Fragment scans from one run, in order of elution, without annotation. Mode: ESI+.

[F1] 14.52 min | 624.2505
Ion m/z	int
164.9596	2
210.9203	2
212.9164	5
225.9312	6
227.9272	8
228.9104	5
229.9221	4
232.9211	3
243.9404	3
245.9372	5
246.9213	5
247.9341	3
248.9176	4
254.9270	3
267.9418	4
269.9370	4
274.9333	3
288.9329	2
540.0064	3
622.0287	100
624.2483	3

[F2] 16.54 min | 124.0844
Ion m/z	int
83.0604	5
122.0965	15
124.0872	100

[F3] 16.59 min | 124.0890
Ion m/z	int
83.0608	5
122.0965	20
124.0871	100

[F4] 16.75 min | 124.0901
Ion m/z	int
83.0600	7
84.9602	5
122.0965	25
124.0870	100

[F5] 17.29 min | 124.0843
Ion m/z	int
83.0607	6
84.9594	4
122.0965	29
124.0872	100

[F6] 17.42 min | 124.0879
Ion m/z	int
106.0647	5
122.0966	25
124.0869	100

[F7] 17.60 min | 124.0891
Ion m/z	int
83.0603	4
84.9598	4
122.0968	25
124.0872	100

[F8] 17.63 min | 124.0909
Ion m/z	int
83.0604	5
122.0965	24
124.0871	100

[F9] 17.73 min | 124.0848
Ion m/z	int
83.0603	5
122.0966	29
124.0870	100

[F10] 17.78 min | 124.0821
Ion m/z	int
83.0605	20
122.0968	100

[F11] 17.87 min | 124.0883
Ion m/z	int
84.9599	5
122.0964	32
124.0872	100

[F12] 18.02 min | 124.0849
Ion m/z	int
83.0606	8
122.0968	27
124.0872	100

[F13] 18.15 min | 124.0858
Ion m/z	int
83.0607	11
106.0649	5
122.0967	23
124.0873	100

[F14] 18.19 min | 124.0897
Ion m/z	int
83.0607	7
122.0967	24
124.0872	100

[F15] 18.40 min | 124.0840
Ion m/z	int
83.0602	5
122.0965	29
124.0872	100

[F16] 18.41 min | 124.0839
Ion m/z	int
83.0607	4
122.0969	25
124.0872	100

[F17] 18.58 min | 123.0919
Ion m/z	int
77.0381	12
83.0602	16
123.0919	100

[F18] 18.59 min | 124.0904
Ion m/z	int
83.0599	5
122.0965	34
124.0868	100

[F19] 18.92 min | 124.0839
Ion m/z	int
82.0649	4
83.0604	6
122.0967	29
124.0871	100

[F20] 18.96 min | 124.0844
Ion m/z	int
83.0603	5
122.0966	33
124.0873	100

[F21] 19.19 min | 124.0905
Ion m/z	int
83.0603	5
122.0967	29
124.0872	100

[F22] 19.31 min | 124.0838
Ion m/z	int
83.0603	7
122.0964	31
124.0870	100

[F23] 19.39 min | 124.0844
Ion m/z	int
83.0602	5
122.0965	26
124.0867	100

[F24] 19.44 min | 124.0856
Ion m/z	int
83.0608	4
106.0655	3
122.0968	26
124.0872	100

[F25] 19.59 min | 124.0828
Ion m/z	int
83.0603	16
122.0967	100

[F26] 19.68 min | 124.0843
Ion m/z	int
83.0614	5
122.0965	29
124.0871	100

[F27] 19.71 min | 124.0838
Ion m/z	int
79.0549	4
83.0602	6
106.0653	5
122.0964	37
124.0872	100

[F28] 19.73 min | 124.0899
Ion m/z	int
79.0536	4
83.0602	5
106.0653	5
122.0966	38
124.0871	100

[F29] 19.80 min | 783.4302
Ion m/z	int
270.9852	4
783.4294	100

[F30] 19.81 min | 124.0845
Ion m/z	int
83.0606	8
106.0646	5
122.0968	34
124.0870	100

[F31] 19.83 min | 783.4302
Ion m/z	int
226.9523	4
329.0286	4
555.2219	7
783.4302	100

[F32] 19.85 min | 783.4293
Ion m/z	int
226.9500	3
270.9855	3
329.0276	5
555.2200	7
783.4301	100

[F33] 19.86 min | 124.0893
Ion m/z	int
83.0605	4
122.0965	36
124.0872	100

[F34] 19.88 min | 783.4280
Ion m/z	int
270.9851	2
329.0272	3
555.2205	5
783.4288	100

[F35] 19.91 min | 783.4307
Ion m/z	int
288.9964	2
329.0273	5
555.2201	6
783.4299	100

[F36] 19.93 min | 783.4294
Ion m/z	int
270.9846	2
329.0276	4
555.2218	6
556.2237	2
783.4292	100

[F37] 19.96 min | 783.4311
Ion m/z	int
270.9862	3
329.0284	3
555.2206	6
783.4296	100

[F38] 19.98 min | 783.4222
Ion m/z	int
329.0283	4
555.2206	8
556.2253	3
783.4303	100

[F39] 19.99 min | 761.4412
Ion m/z	int
226.9525	3
325.2357	12
535.4340	100
536.4369	30
537.4416	5
551.2489	13
552.2526	4
761.4484	19

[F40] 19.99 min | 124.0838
Ion m/z	int
83.0614	5
106.0649	4
122.0963	31
124.0870	100

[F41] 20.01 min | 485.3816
Ion m/z	int
485.3817	100

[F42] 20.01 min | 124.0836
Ion m/z	int
83.0603	6
106.0650	3
122.0967	29
124.0871	100

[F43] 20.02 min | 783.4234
Ion m/z	int
329.0280	5
555.2212	7
556.2234	2
783.4294	100

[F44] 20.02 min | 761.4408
Ion m/z	int
325.2355	11
535.4335	100
536.4368	33
537.4394	6
551.2488	14
552.2533	5
761.4482	25

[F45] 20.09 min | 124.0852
Ion m/z	int
83.0602	6
106.0650	2
122.0965	29
124.0870	100

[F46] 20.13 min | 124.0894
Ion m/z	int
83.0605	5
106.0658	4
122.0966	36
124.0872	100

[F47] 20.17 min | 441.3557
Ion m/z	int
441.3551	100

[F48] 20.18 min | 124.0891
Ion m/z	int
83.0607	4
122.0967	34
124.0872	100

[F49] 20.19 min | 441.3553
Ion m/z	int
441.3557	100

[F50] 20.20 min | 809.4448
Ion m/z	int
226.9528	5
329.0287	6
583.4344	9
809.4461	100

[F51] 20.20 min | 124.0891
Ion m/z	int
83.0606	4
122.0967	34
124.0873	100

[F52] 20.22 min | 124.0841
Ion m/z	int
83.0603	5
106.0653	3
122.0967	32
124.0872	100

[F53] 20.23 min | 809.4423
Ion m/z	int
226.9524	5
329.0284	7
809.4462	100

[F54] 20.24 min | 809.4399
Ion m/z	int
226.9513	6
809.4451	100

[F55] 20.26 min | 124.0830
Ion m/z	int
83.0604	5
122.0964	40
124.0869	100

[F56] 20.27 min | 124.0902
Ion m/z	int
79.0543	2
83.0603	6
122.0968	26
124.0871	100

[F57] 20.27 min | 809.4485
Ion m/z	int
226.9520	4
270.9864	6
329.0276	6
809.4450	100

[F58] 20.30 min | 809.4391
Ion m/z	int
265.9625	3
329.0292	3
809.4448	100

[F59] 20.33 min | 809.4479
Ion m/z	int
270.9870	5
329.0273	6
809.4454	100

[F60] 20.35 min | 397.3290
Ion m/z	int
397.3296	100

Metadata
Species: Pseudo-nitzschia multistriata
MS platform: Bruker Daltonics maXis series
Material: cell pellet endo-metabolites
Medium: artificial sea water
Study: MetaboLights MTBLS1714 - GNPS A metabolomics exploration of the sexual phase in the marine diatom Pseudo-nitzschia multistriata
